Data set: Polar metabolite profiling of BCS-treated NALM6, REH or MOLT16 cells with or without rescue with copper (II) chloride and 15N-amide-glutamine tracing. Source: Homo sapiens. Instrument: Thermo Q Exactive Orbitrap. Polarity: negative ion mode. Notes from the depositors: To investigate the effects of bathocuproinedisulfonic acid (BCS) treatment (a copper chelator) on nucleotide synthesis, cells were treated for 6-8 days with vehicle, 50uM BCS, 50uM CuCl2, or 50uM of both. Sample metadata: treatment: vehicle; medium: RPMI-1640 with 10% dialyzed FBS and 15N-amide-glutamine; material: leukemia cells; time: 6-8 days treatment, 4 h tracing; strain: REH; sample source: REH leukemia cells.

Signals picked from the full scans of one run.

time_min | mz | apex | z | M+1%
9.12 | 245.031 | 2.0e6 | 1 | 10
9.12 | 449.075 | 1.2e6 | 1 | 10
9.12 | 341.073 | 8.3e5 | 1 | 14
9.12 | 664.097 | 8.0e5 | - | -
9.12 | 102.020 | 6.4e5 | - | -
9.12 | 317.033 | 6.1e5 | - | -
9.12 | 350.063 | 5.3e5 | - | -
9.12 | 429.049 | 5.2e5 | - | -
9.12 | 441.089 | 3.3e5 | - | -
9.12 | 233.031 | 3.0e5 | - | -
9.12 | 280.068 | 2.4e5 | - | -
9.12 | 448.079 | 2.3e5 | - | -
9.12 | 479.087 | 2.2e5 | - | -
9.12 | 421.064 | 2.2e5 | - | -
9.12 | 338.017 | 2.0e5 | - | -
9.12 | 303.036 | 2.0e5 | - | -
9.12 | 432.025 | 1.9e5 | - | -
9.12 | 386.043 | 1.8e5 | - | -
9.12 | 360.027 | 1.6e5 | - | -
9.14 | 333.078 | 2.6e5 | - | -
9.14 | 290.089 | 1.6e5 | - | -
9.14 | 347.044 | 9.2e5 | - | -
9.14 | 125.012 | 7.9e5 | - | -
9.14 | 218.032 | 6.6e5 | - | -
9.14 | 212.076 | 6.5e5 | - | -
9.14 | 396.971 | 5.6e5 | - | -
9.14 | 193.025 | 5.5e5 | - | -
9.14 | 197.008 | 5.3e5 | - | -
9.14 | 361.023 | 4.5e5 | - | -
9.14 | 144.032 | 4.1e5 | - | -
9.14 | 394.053 | 2.9e5 | - | -
9.14 | 251.078 | 2.6e5 | - | -
9.14 | 233.068 | 2.4e5 | - | -
9.14 | 369.004 | 2.2e5 | - | -
9.14 | 309.916 | 2.1e5 | - | -
9.14 | 608.161 | 2.1e5 | - | -
9.14 | 459.092 | 1.9e5 | - | -
9.17 | 322.022 | 1.6e6 | - | -
9.17 | 128.050 | 1.5e6 | - | -
9.17 | 126.005 | 1.4e6 | - | -
9.17 | 379.053 | 1.4e6 | 1 | 17
9.17 | 217.047 | 1.3e6 | - | -
9.17 | 175.008 | 1.3e6 | - | -
9.17 | 203.021 | 1.1e6 | - | -
9.17 | 201.022 | 9.5e5 | - | -
9.17 | 271.005 | 9.3e5 | - | -
9.17 | 206.032 | 7.8e5 | - | -
9.17 | 387.038 | 5.9e5 | 1 | 8
9.17 | 249.023 | 4.8e5 | - | -
9.17 | 432.129 | 2.9e5 | - | -
9.17 | 265.021 | 2.9e5 | - | -
9.17 | 391.069 | 2.8e5 | - | -
9.17 | 335.081 | 2.3e5 | - | -
9.19 | 86.001 | 1.9e6 | - | -
9.19 | 332.076 | 1.8e6 | - | -
9.19 | 105.020 | 1.5e6 | - | -
9.19 | 393.080 | 8.2e5 | - | -
9.19 | 365.037 | 7.0e5 | - | -
9.19 | 390.050 | 5.8e5 | - | -
9.19 | 263.041 | 4.6e5 | - | -
9.19 | 390.999 | 3.9e5 | - | -
9.19 | 405.069 | 3.9e5 | - | -
9.19 | 394.063 | 3.8e5 | - | -
9.19 | 401.066 | 3.7e5 | - | -
9.19 | 346.047 | 3.2e5 | - | -
9.19 | 496.096 | 3.0e5 | - | -
9.19 | 609.936 | 2.6e5 | - | -
9.21 | 456.088 | 1.3e6 | - | -
9.22 | 174.968 | 1.6e6 | - | -
9.22 | 354.065 | 9.0e5 | - | -
9.22 | 229.987 | 8.3e5 | - | -
9.22 | 117.010 | 7.4e5 | - | -
9.22 | 72.993 | 7.1e5 | - | -
9.22 | 381.049 | 4.6e5 | - | -
9.22 | 539.026 | 4.6e5 | - | -
9.22 | 350.976 | 4.0e5 | - | -
9.22 | 331.051 | 3.9e5 | - | -
9.22 | 370.060 | 3.6e5 | - | -
9.24 | 176.037 | 1.7e6 | - | -
9.24 | 362.994 | 4.9e5 | - | -
9.24 | 367.070 | 4.8e5 | - | -
9.24 | 287.041 | 4.6e5 | - | -
9.26 | 231.063 | 9.0e5 | 1 | 4
9.26 | 154.016 | 8.8e5 | - | -
9.26 | 303.466 | 5.6e5 | - | -
9.26 | 608.943 | 5.5e5 | - | -
9.26 | 373.056 | 5.3e5 | - | -
9.29 | 375.003 | 1.9e6 | - | -
9.29 | 272.090 | 1.8e6 | - | -
9.29 | 83.014 | 1.3e6 | - | -
9.29 | 535.077 | 8.6e5 | - | -
9.29 | 565.036 | 4.9e5 | - | -
9.29 | 375.015 | 4.8e5 | 1 | 8
9.31 | 406.009 | 2.2e6 | - | -
9.31 | 253.003 | 2.0e6 | - | -
9.31 | 392.065 | 1.0e6 | 1 | 42
9.31 | 353.993 | 7.1e5 | - | -
9.31 | 359.026 | 6.0e5 | - | -
9.31 | 235.047 | 5.1e5 | - | -
9.31 | 293.177 | 4.5e5 | - | -
9.33 | 351.087 | 1.6e5 | - | -
9.34 | 607.940 | 1.6e6 | - | -
9.34 | 131.037 | 1.5e6 | - | -
9.34 | 73.030 | 1.3e6 | - | -
9.34 | 393.014 | 1.2e6 | 1 | 9
9.34 | 549.060 | 9.4e5 | - | -
9.34 | 350.051 | 6.7e5 | - | -
9.34 | 436.082 | 5.4e5 | - | -
9.36 | 176.021 | 2.3e6 | - | -
9.36 | 349.042 | 1.3e6 | - | -
9.36 | 157.016 | 1.1e6 | - | -
9.36 | 117.010 | 1.1e6 | - | -
9.36 | 333.068 | 7.5e5 | - | -
9.36 | 274.057 | 4.7e5 | - | -
9.38 | 376.006 | 1.8e5 | - | -
9.39 | 339.057 | 1.2e6 | - | -
9.39 | 170.011 | 9.7e5 | - | -
9.39 | 234.992 | 6.6e5 | - | -
9.39 | 309.047 | 6.2e5 | - | -
9.39 | 341.110 | 4.8e5 | - | -
9.41 | 131.048 | 1.7e6 | - | -
9.41 | 351.074 | 1.7e6 | - | -
9.41 | 389.014 | 1.3e6 | - | -
9.41 | 351.036 | 1.3e6 | - | -
9.41 | 155.000 | 8.3e5 | - | -
9.41 | 407.013 | 5.7e5 | - | -
9.41 | 373.059 | 5.5e5 | - | -
9.41 | 550.063 | 4.9e5 | - | -
9.41 | 447.061 | 4.9e5 | - | -
9.41 | 262.077 | 4.5e5 | - | -
9.41 | 682.132 | 4.0e5 | - | -
9.43 | 327.048 | 3.7e5 | - | -
9.43 | 529.088 | 2.4e5 | - | -
9.43 | 472.057 | 1.9e5 | - | -
9.43 | 543.062 | 1.8e5 | - | -
9.43 | 374.054 | 8.3e5 | - | -
9.43 | 437.021 | 7.9e5 | - | -
9.43 | 337.090 | 4.2e5 | - | -
9.43 | 410.104 | 3.5e5 | - | -
9.46 | 176.091 | 8.8e5 | - | -
9.46 | 391.089 | 3.8e5 | - | -
9.46 | 309.047 | 3.8e5 | - | -
9.46 | 423.079 | 3.7e5 | - | -
9.46 | 254.992 | 3.6e5 | - | -
9.48 | 351.073 | 2.5e6 | - | -
9.48 | 394.947 | 1.9e6 | - | -
9.48 | 394.984 | 1.8e6 | - | -
9.48 | 359.059 | 1.7e6 | - | -
9.48 | 359.027 | 1.3e6 | - | -
9.48 | 201.022 | 1.0e6 | - | -
9.48 | 161.047 | 9.0e5 | - | -
9.48 | 351.080 | 8.5e5 | - | -
9.48 | 367.069 | 7.1e5 | - | -
9.48 | 229.987 | 6.5e5 | - | -
9.48 | 276.987 | 6.1e5 | - | -
9.48 | 359.067 | 3.7e5 | - | -
9.48 | 290.990 | 2.5e5 | - | -
9.48 | 321.082 | 1.8e5 | - | -
9.51 | 247.047 | 1.6e6 | - | -
9.51 | 83.014 | 9.5e5 | - | -
9.51 | 381.982 | 8.2e5 | - | -
9.51 | 76.970 | 7.0e5 | - | -
9.51 | 571.054 | 5.6e5 | - | -
9.51 | 146.019 | 5.2e5 | - | -
9.51 | 335.042 | 5.1e5 | - | -
9.51 | 345.058 | 5.0e5 | 1 | 10
9.51 | 468.101 | 4.7e5 | 1 | 12
9.51 | 363.039 | 4.4e5 | - | -
9.51 | 290.089 | 4.0e5 | - | -
9.51 | 421.065 | 2.4e5 | - | -
9.53 | 154.016 | 8.3e5 | - | -
9.53 | 396.971 | 7.0e5 | - | -
9.53 | 88.004 | 5.9e5 | - | -
9.53 | 389.034 | 5.5e5 | - | -
9.53 | 121.031 | 4.2e5 | - | -
9.53 | 360.094 | 2.3e5 | - | -
9.55 | 278.060 | 7.5e5 | - | -
9.55 | 461.076 | 4.8e5 | - | -
9.55 | 387.068 | 6.2e5 | - | -
9.55 | 283.265 | 5.1e5 | - | -
9.55 | 293.052 | 3.7e5 | - | -
9.55 | 496.096 | 3.1e5 | - | -
9.55 | 381.049 | 3.1e5 | - | -
9.55 | 520.080 | 2.9e5 | - | -
9.55 | 407.045 | 2.6e5 | - | -
9.55 | 460.079 | 2.2e5 | - | -
9.55 | 355.053 | 2.2e5 | - | -
9.55 | 340.060 | 2.1e5 | - | -
9.55 | 345.027 | 2.0e5 | - | -
9.58 | 175.086 | 2.4e6 | - | -
9.58 | 262.057 | 4.3e5 | - | -
9.58 | 229.047 | 2.6e5 | - | -
9.58 | 384.079 | 2.5e5 | - | -
9.58 | 277.944 | 2.3e5 | - | -
9.58 | 259.058 | 2.2e5 | - | -
9.58 | 395.053 | 2.2e5 | - | -
9.58 | 481.085 | 1.9e5 | - | -
9.58 | 303.054 | 1.8e5 | - | -
9.60 | 292.068 | 9.4e5 | - | -
9.60 | 392.053 | 8.1e5 | - | -
